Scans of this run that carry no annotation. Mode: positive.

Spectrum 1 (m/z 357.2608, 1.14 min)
m/z         intensidad
135.1125    241
151.1512    369
157.0790    236
157.9723    292
163.0575    384
173.0769    328
183.0988    230
184.1038    241
192.0702    266
195.0990    333
196.0665    287
197.0813    225
199.0621    287
201.0923    261
207.1020    292
209.0749    312
211.1036    261
214.9744    246
223.1125    302
233.0772    236
237.1467    343
239.1623    287
241.0599    256
244.1223    302
252.1989    230
265.1021    328
277.0914    343
280.0923    435
290.9951    287
291.0765    241
306.7310    307
324.1972    297
337.1824    312
338.2017    282
355.2806    559
357.2607    999

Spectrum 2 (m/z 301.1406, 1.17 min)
m/z         intensidad
85.0274     275
109.0643    431
109.0996    353
127.0747    305
137.0093    269
137.0576    557
139.0366    293
142.0889    305
155.0760    604
158.0823    365
159.0486    341
163.0752    652
170.0745    275
173.0952    335
177.0514    299
181.0657    299
183.1098    407
188.1341    413
195.0768    281
197.0253    275
207.0876    377
222.1277    287
227.0734    287
231.1720    323
238.0476    407
240.1286    389
241.2390    317
245.0301    353
249.1771    359
253.1595    305
257.0460    371
273.1147    299
279.0772    329
283.1905    359
285.1309    293
301.1451    999

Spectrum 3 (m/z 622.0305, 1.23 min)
m/z         intensidad
209.9498    170
211.1065    178
235.0694    217
241.0846    149
251.0415    146
274.9379    199
287.9510    357
289.9414    131
301.1303    220
309.1696    146
309.9496    178
317.1555    149
335.0466    140
337.1094    131
341.1255    166
349.0173    146
349.1993    223
363.0649    128
372.1978    128
394.1358    131
409.1638    175
410.2180    131
412.2459    146
421.2439    140
450.1333    128
455.2896    134
461.2562    178
478.0191    146
479.2238    164
484.0843    140
534.3038    149
540.0121    140
563.5427    131
569.0732    137
581.1589    196
622.0306    999

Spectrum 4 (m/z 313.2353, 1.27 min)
m/z         intensidad
91.0537     113
127.0760    175
129.0536    122
145.0906    92
149.1342    143
149.9121    108
155.0674    136
171.0924    159
171.1392    124
180.0826    110
183.0989    134
185.0168    104
191.1099    120
195.0991    166
199.0845    113
201.1544    92
204.1429    134
211.0921    99
216.1449    104
217.1984    113
225.1155    150
226.9687    117
227.1364    101
235.2493    99
241.1742    138
243.0457    106
263.0765    94
267.0511    92
277.0782    129
277.2206    117
295.3044    113
296.2070    92
297.0904    147
297.1591    110
311.2531    104
313.2354    999

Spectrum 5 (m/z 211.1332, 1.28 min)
m/z         intensidad
80.9403     558
91.0537     558
107.0885    891
108.0887    558
109.0644    505
111.0792    494
111.1232    419
123.1072    913
125.0593    601
130.0878    644
130.9622    687
143.9959    634
149.1172    462
151.0363    419
151.1121    558
153.0538    709
153.0870    580
155.0624    419
163.0372    655
167.0701    666
169.1243    623
171.1028    580
174.1352    451
175.0966    666
175.1467    644
184.1282    494
189.0324    419
190.0670    451
191.1071    644
192.0758    698
193.1187    526
193.1933    752
194.0951    709
195.1213    999
199.0312    558
201.0727    623

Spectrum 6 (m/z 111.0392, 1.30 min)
m/z         intensidad
83.0827     560
88.0045     629
88.0242     999
90.0793     60
99.0134     579
109.0311    539

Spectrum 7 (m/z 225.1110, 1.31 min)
m/z         intensidad
85.0256     126
85.1026     159
95.0441     121
109.0633    116
109.1016    136
111.0435    144
123.1170    141
125.0961    172
135.0791    164
139.0764    126
143.0716    121
149.0928    144
151.1082    154
156.8324    154
162.0967    128
163.1107    298
165.0180    139
167.0365    146
171.0688    195
171.1144    167
173.0611    123
175.0808    149
183.1013    200
189.1265    187
189.1620    159
192.0329    134
196.0108    157
201.1317    134
206.1474    190
207.0642    162
207.1014    164
207.1385    272
208.1044    131
209.1543    118
214.0542    159
225.1093    999

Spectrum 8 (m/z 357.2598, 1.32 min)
m/z         intensidad
107.0823    149
124.9714    173
127.0759    183
141.0882    227
145.9634    193
150.0532    217
170.1288    213
173.0428    230
173.0821    240
174.1613    129
181.0816    129
183.1008    311
189.0459    196
195.1028    203
196.1026    207
197.0690    176
199.0984    410
201.0894    250
225.1124    146
228.1441    180
231.0510    159
235.0906    156
239.1499    207
253.1056    135
259.1635    149
264.0897    180
265.0113    132
278.1115    322
287.0676    152
317.1164    129
327.1964    135
337.1603    200
340.1897    173
352.8792    183
355.2791    339
357.2599    999

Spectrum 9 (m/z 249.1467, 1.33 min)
m/z         intensidad
93.0660     312
107.0946    541
123.0740    489
139.0389    593
147.0872    604
147.1113    125
157.0989    656
162.0056    510
163.0574    500
167.1059    416
172.0896    479
180.0638    146
192.0784    395
193.1268    604
195.0989    635
203.0195    573
203.0620    62
209.0820    593
211.0399    375
215.1288    562
220.1646    427
222.0743    677
223.0649    343
228.0840    468
229.0759    562
231.0963    385
231.1469    749
232.0705    562
232.1250    333
233.0679    614
233.1560    562
246.1329    718
249.1480    999

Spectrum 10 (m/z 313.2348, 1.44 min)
m/z         intensidad
91.0517     486
102.0933    476
131.0668    560
133.0979    420
135.1170    551
152.0617    458
153.1029    439
154.0810    458
155.0053    458
155.0658    654
172.9722    738
176.0766    775
183.1004    999
185.1005    570
191.0905    458
193.1655    570
199.0956    420
200.2305    542
205.0898    635
215.0880    467
216.0600    476
225.1034    411
232.0341    635
245.0642    458
255.0164    486
257.1925    411
261.0423    458
268.0589    411
268.2119    420
271.0519    504
275.2675    504
276.1687    486
293.0435    439
294.1472    542
295.1949    523
311.1816    607

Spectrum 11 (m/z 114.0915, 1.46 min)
m/z         intensidad
96.0839     61
114.0906    999

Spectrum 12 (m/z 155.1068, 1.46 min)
m/z         intensidad
79.0536     240
93.0353     185
95.0519     223
95.0868     223
97.0666     215
99.0826     169
101.0594    337
109.0684    219
109.1017    202
111.0456    223
112.0366    240
113.0109    215
120.0928    295
131.9833    194
137.0603    282
137.0990    249
155.1037    999

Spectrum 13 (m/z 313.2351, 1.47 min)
m/z         intensidad
85.1026     263
103.0376    133
119.0906    238
130.1262    220
133.0980    142
149.0570    163
153.1595    193
155.1044    139
163.0853    172
165.0180    193
165.0921    172
165.1278    151
167.0674    196
169.0803    157
177.0302    175
183.1031    413
189.0459    139
193.0862    160
211.0891    187
215.1872    136
215.9753    199
217.2012    226
241.1957    166
244.1129    136
251.1233    136
254.1029    157
256.8675    133
274.0400    136
277.1476    190
278.1049    133
288.7138    166
293.2103    166
297.1519    187
304.0905    136
309.0192    193
313.2342    999

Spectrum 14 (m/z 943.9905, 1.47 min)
m/z         intensidad
251.1139    205
261.1259    205
268.1664    209
354.1988    122
366.9313    160
380.9627    181
381.9917    171
391.4643    150
395.0084    136
429.1219    171
505.9240    244
506.1298    104
513.8067    195
561.8920    111
582.0984    195
605.9949    136
609.0673    171
626.8333    115
634.0511    167
634.0862    97
643.5527    240
644.9858    125
662.0464    101
673.1414    195
673.6315    143
705.2312    139
716.0743    157
742.6444    108
753.5629    185
754.0160    108
809.8317    139
815.1584    195
819.5462    202
856.9163    97
908.8159    115
943.9819    999

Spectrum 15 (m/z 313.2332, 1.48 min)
m/z         intensidad
107.0865    109
109.0685    111
116.0705    114
122.0221    111
135.1125    111
136.0848    95
141.0505    118
156.1113    122
157.9948    122
165.0641    128
167.1086    83
169.0494    85
170.0823    126
181.0834    124
183.0971    85
184.0230    111
185.0492    85
191.1099    95
205.0188    87
210.1141    126
210.7745    118
231.0965    97
243.1356    83
254.0682    97
254.0968    105
270.1104    87
273.0984    83
273.1214    114
275.0798    87
290.0430    103
293.0710    114
293.2139    169
295.1644    111
296.0257    85
311.1873    85
313.2340    999

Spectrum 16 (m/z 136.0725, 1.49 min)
m/z         intensidad
89.0558     325
93.0392     401
109.0996    331
126.9013    165
136.0752    999

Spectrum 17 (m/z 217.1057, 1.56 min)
m/z         intensidad
111.0792    218
111.1022    235
113.0638    289
120.9178    27
130.1218    160
134.1736    98
139.0461    249
141.0930    253
143.9935    209
155.1058    262
157.0841    186
158.0798    195
159.0837    178
162.9712    293
163.0321    258
165.0896    226
171.0612    222
181.0856    302
182.1239    333
183.1036    373
191.0934    58
197.0784    178
199.0887    262
199.1294    133
200.0113    169
201.1119    480
211.0141    173
217.1026    999

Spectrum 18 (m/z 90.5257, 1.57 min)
m/z         intensidad
79.0166     558
79.7534     175
79.7854     158
81.5208     383
87.9858     541
88.0226     999

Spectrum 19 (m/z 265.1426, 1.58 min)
m/z         intensidad
133.1003    235
138.8913    21
143.1026    200
144.1032    179
145.1025    193
170.0563    158
174.0643    189
175.0283    116
176.1083    158
180.0959    39
183.0991    214
187.9733    189
188.1068    133
189.1280    228
198.0871    186
206.0305    242
207.0962    228
217.0753    158
219.0510    186
222.9908    147
223.0397    189
225.1334    175
230.1153    294
232.0857    221
233.0650    189
236.9814    91
240.9056    196
241.0537    133
248.0893    158
249.1457    49
253.0678    179
265.1401    999

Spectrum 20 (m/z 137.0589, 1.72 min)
m/z         intensidad
81.0745     725
94.0680     999
97.0706     606
104.0309    892
107.0454    559
109.0768    488
119.9731    571
124.9671    642
126.0160    737
135.0524    583

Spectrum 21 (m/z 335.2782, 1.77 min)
m/z         intensidad
89.0562     798
102.0893    504
133.0980    546
135.0870    403
137.0577    940
145.1072    722
150.0605    495
167.0690    999
179.0679    453
183.0990    520
184.1011    453
187.0639    411
192.0742    823
207.0619    487
217.1192    462
222.0951    403
224.0578    470
225.1095    437
229.1482    546
237.1007    420
239.0577    571
241.1000    386
253.0424    403
256.0748    403
257.1065    764
267.0704    504
277.1306    529
281.0901    428
285.0368    495
291.0731    386
293.1253    445
293.1729    588
304.1321    453
333.1604    470
333.1958    411
335.2815    520

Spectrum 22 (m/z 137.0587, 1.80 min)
m/z         intensidad
84.1060     18
91.0527     170
93.0737     141
94.0641     188
96.0430     147
109.1038    153
114.0892    221
119.0841    135
137.0590    999

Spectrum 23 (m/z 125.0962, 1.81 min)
m/z         intensidad
97.0628     354
104.0309    999
107.0842    978
125.0926    572

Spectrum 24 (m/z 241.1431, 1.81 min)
m/z         intensidad
99.0460     865
123.0874    938
125.0560    780
125.1316    561
137.0955    682
139.0766    719
148.0824    536
149.0954    890
155.0674    670
158.0849    731
161.1289    999
164.0771    670
172.0950    524
175.0626    524
178.0873    902
181.0444    658
183.0669    646
183.0978    670
184.0419    719
188.1042    646
189.0406    536
195.0241    536
196.0945    658
200.1351    646
206.0734    536
207.1307    622
209.0406    634
216.0573    609
222.1249    755
223.0978    573
223.1319    561
224.0103    780
225.0380    573
225.0828    622
225.1198    646
225.1484    609

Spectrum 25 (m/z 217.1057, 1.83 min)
m/z         intensidad
81.0709     640
97.0627     395
99.0471     658
106.0705    579
109.1038    456
122.0638    456
125.1026    517
126.0963    403
130.1195    395
141.0874    596
144.0772    570
148.0606    395
152.0691    421
153.0882    500
155.1069    447
156.1113    675
159.0762    605
162.1398    561
165.0879    473
167.0700    482
171.0351    543
171.0715    429
173.0743    535
181.0817    456
185.0546    552
186.9248    377
187.0830    701
194.9435    447
197.0588    447
198.1437    579
199.0957    587
200.1378    465
200.9176    386
201.0782    395
205.0130    447
217.1051    999

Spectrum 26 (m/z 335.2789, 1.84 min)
m/z         intensidad
85.1044     375
89.0595     422
107.0679    422
117.0793    496
118.0817    375
137.0373    349
137.0652    389
138.1309    402
141.0930    402
151.0900    523
165.0896    375
167.0469    369
167.0685    597
172.0741    261
173.0926    396
174.1404    510
183.0802    389
185.1952    349
192.0802    362
198.1011    261
199.0536    456
201.0670    322
211.0949    349
218.0723    282
219.0952    329
223.0887    442
229.1573    416
230.0777    469
246.1049    282
291.0765    409
299.0570    369
304.1276    329
317.0529    369
318.1866    302
333.2042    275
335.2759    999

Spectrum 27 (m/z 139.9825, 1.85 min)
m/z         intensidad
81.0691     271
93.0691     175
95.0519     189
95.0862     353
97.0632     553
98.9560     423
98.9758     193
99.0015     85
99.0431     267
100.0348    227
109.0664    74
109.8442    171
110.0673    163
111.0749    41
112.0892    63
113.0980    241
116.9610    405
120.9724    204
121.0643    186
121.9737    420
123.0801    238
125.0336    208
125.9601    178
139.9831    999

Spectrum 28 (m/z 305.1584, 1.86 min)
m/z         intensidad
90.0528     201
97.0607     194
137.0635    999
138.0628    263
139.0272    256
151.0338    275
160.0505    190
163.0726    248
165.0870    182
165.1318    310
167.1034    248
169.0458    511
174.0774    213
183.0721    248
192.0795    639
194.0784    236
205.9648    182
215.1055    186
217.0928    182
220.0664    469
222.0891    325
235.0876    232
238.0804    434
252.1061    244
253.1784    194
263.1666    225
265.1408    228
267.0411    236
268.1631    217
285.0267    197
286.1724    310
287.0811    225
287.1433    209
288.1335    197
290.0733    267
305.1589    995

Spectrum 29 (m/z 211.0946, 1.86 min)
m/z         intensidad
81.0691     397
82.0241     463
95.0461     360
95.0868     455
99.0411     478
100.0308    345
101.0215    375
108.0452    323
109.0850    536
125.0914    478
125.9869    536
130.0839    705
132.0496    397
133.0636    419
137.0688    397
140.0441    382
151.1144    433
152.0372    330
153.1275    470
155.0697    536
165.0972    426
167.0715    999
169.1201    448
170.0900    441
174.0984    433
177.0910    448
182.1560    521
190.0422    543
192.0646    353
193.0992    360
193.1324    389
193.1600    397
194.1107    345
195.1165    301
203.0932    404
211.0968    771

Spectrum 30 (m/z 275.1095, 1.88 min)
m/z         intensidad
89.0595     108
100.0229    112
126.0561    122
126.0892    122
130.1172    112
142.0486    107
157.0491    99
160.1310    95
163.1107    108
165.0538    122
171.0350    99
178.0872    108
180.1385    124
183.0802    107
184.0633    114
185.0275    97
192.0426    101
195.1017    139
198.0507    141
203.1810    118
207.1419    97
210.1082    148
216.0922    101
217.0840    93
221.0800    114
221.1252    143
222.1454    110
223.0649    120
231.1447    114
236.0335    97
241.1440    120
241.2173    97
253.0938    95
259.1170    99
262.0970    103
275.1117    999

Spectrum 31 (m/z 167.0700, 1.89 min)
m/z         intensidad
84.9593     360
93.8655     38
98.0681     291
105.9640    171
107.0905    398
115.0062    266
117.0341    266
120.0797    278
121.0249    310
121.0834    354
121.1014    291
125.9936    272
130.0174    240
132.0016    367
133.0636    234
133.0796    82
133.1117    114
133.8812    70
136.0546    461
138.0678    405
139.9876    95
141.0540    386
142.9575    360
142.9742    209
143.9982    512
144.9694    449
146.0451    563
149.0276    999
149.0956    500
149.1138    209
149.9534    215
150.0240    234
150.0654    424
155.0425    310
164.0439    133
167.0701    702

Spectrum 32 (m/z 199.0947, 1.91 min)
m/z         intensidad
81.0744     522
99.0411     438
100.0368    576
105.0329    384
106.9754    446
111.0435    545
111.0791    384
112.0387    553
123.0432    784
124.0486    469
124.9981    430
125.1359    592
128.0392    484
135.9456    500
137.0235    453
138.0281    407
140.0459    838
152.0396    438
155.0706    999
155.1015    453
156.0790    530
157.0890    545
158.0023    369
158.0797    407
171.9906    384
177.0593    469
179.0622    522
180.0718    400
180.1145    400
181.0442    430
181.0804    492
181.1212    369
182.0836    407
192.0867    507
193.0909    438
199.0975    884

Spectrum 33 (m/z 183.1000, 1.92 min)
m/z         intensidad
95.0829     162
97.9668     145
99.0431     142
110.0381    199
111.0849    179
119.0645    136
122.0242    128
123.0462    287
123.0790    255
125.0607    125
126.0963    125
131.0327    145
136.0765    335
137.0580    159
137.0977    162
138.0304    167
139.0413    199
141.0599    170
141.0894    281
141.9575    321
149.0273    125
150.0630    264
152.0470    167
153.0481    156
154.0594    133
154.0885    196
156.1411    145
158.9758    179
159.9625    199
160.0681    176
164.9720    241
165.0947    230
166.0949    219
170.0582    236
172.0818    165
183.1010    999

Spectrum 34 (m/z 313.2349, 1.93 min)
m/z         intensidad
85.0347     156
103.0437    100
111.0791    129
112.0766    137
123.0409    129
147.1114    110
149.0249    114
149.1365    100
151.0416    114
156.1414    102
157.1189    131
162.0031    150
165.0870    100
174.9704    131
176.0423    98
176.0845    102
185.0518    102
197.2262    125
204.0832    100
207.0761    117
213.0752    100
213.1680    110
228.0721    100
234.0372    108
240.0916    112
251.1107    173
269.1081    100
279.1661    135
283.0232    112
295.0822    100
295.1403    100
296.0974    100
298.1226    121
311.1021    148
311.2249    108
313.2353    999

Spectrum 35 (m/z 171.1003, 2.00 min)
m/z         intensidad
93.0314     318
97.1018     293
99.0411     272
101.0275    323
101.9829    232
105.9804    293
107.0864    333
109.1016    202
111.0431    227
111.0791    348
114.9721    358
117.9802    177
121.0445    303
125.0952    262
126.0270    323
126.0914    434
128.0347    333
128.9451    257
143.0835    227
143.1120    212
150.0629    353
152.1058    298
153.0586    161
153.0911    515
153.1299    262
153.9478    192
154.0934    222
154.9608    227
155.0326    247
155.1102    641
159.0460    252
166.0693    267
169.0286    333
169.0880    303
171.0993    999

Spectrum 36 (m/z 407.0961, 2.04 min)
m/z         intensidad
104.0684    81
113.0574    81
137.1001    100
138.0655    84
160.0497    167
173.0716    82
175.0466    80
181.0496    81
181.0843    89
192.0775    112
192.1308    88
193.0522    81
193.0783    82
194.0507    77
197.0448    77
205.0811    81
209.0770    165
213.0229    103
220.0702    92
223.0897    130
223.1332    81
227.0225    82
235.1242    82
239.0864    87
247.0445    88
270.0514    100
287.1470    244
293.0844    84
297.0697    85
303.0844    308
325.1249    93
327.1995    84
375.1106    80
389.1667    109
405.0724    128
407.0958    999

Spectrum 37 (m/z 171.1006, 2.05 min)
m/z         intensidad
79.0519     210
99.0438     214
100.0487    230
110.0569    194
111.0801    197
113.0574    187
113.9661    234
116.9653    170
124.9892    167
125.0966    190
125.9824    120
126.0360    194
126.0605    164
127.0401    267
135.0783    187
137.0977    234
138.0468    287
139.0413    147
141.0009    197
142.0604    107
144.1127    204
145.0186    177
148.0194    117
149.1050    210
150.0094    190
150.0459    214
151.9588    134
152.0813    147
155.0326    200
155.0623    167
155.1092    224
171.0993    999

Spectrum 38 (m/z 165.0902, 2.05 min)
m/z         intensidad
89.0576     240
93.9869     291
104.0045    282
104.0592    282
113.0701    264
118.9669    88
121.0314    227
122.0594    231
124.0884    273
124.9581    222
132.0564    217
137.9861    236
147.0439    250
147.0800    259
148.1138    213
148.9035    240
149.0256    971
149.0807    268
152.9701    185
155.0252    153
163.0320    333
165.0888    999

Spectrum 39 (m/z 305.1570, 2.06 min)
m/z         intensidad
97.0627     53
106.0684    66
117.0685    53
119.0536    74
132.1021    52
137.0609    258
138.0644    192
139.0342    55
139.0788    52
141.0126    56
150.1263    53
155.0845    66
160.0555    98
165.0870    56
165.1227    53
166.0488    54
169.0471    161
192.0795    198
199.1713    52
200.0617    58
212.9823    64
216.1331    65
220.0672    416
222.9877    55
225.1183    54
238.0753    503
242.0887    54
251.2083    65
258.1627    72
268.1729    55
269.1765    57
276.9920    68
285.2012    62
287.1387    54
303.1551    63
305.1559    999

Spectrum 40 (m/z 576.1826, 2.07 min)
m/z         intensidad
102.0551    101
123.0423    98
142.1220    91
154.0909    76
188.1286    88
192.0756    74
194.0728    94
197.1368    95
202.9798    75
223.0946    134
233.0740    79
237.1128    81
240.0115    88
249.0985    128
253.1025    78
259.1506    82
277.1343    88
283.1201    75
302.0761    104
303.9760    74
305.1577    999
306.1579    226
323.1384    75
354.0378    78
366.1433    76
403.1218    75
407.0912    138
416.1136    87
418.1396    82
422.2270    84
443.0958    85
491.0329    75
506.1565    91
508.6912    81
545.6771    81
556.2042    75

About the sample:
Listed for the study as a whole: Homo sapiens, environmental samples
Instrument: maXis
Preparation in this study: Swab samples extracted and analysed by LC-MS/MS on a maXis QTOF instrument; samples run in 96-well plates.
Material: house wall surface
Dataset: Amazon skin and environmental samples
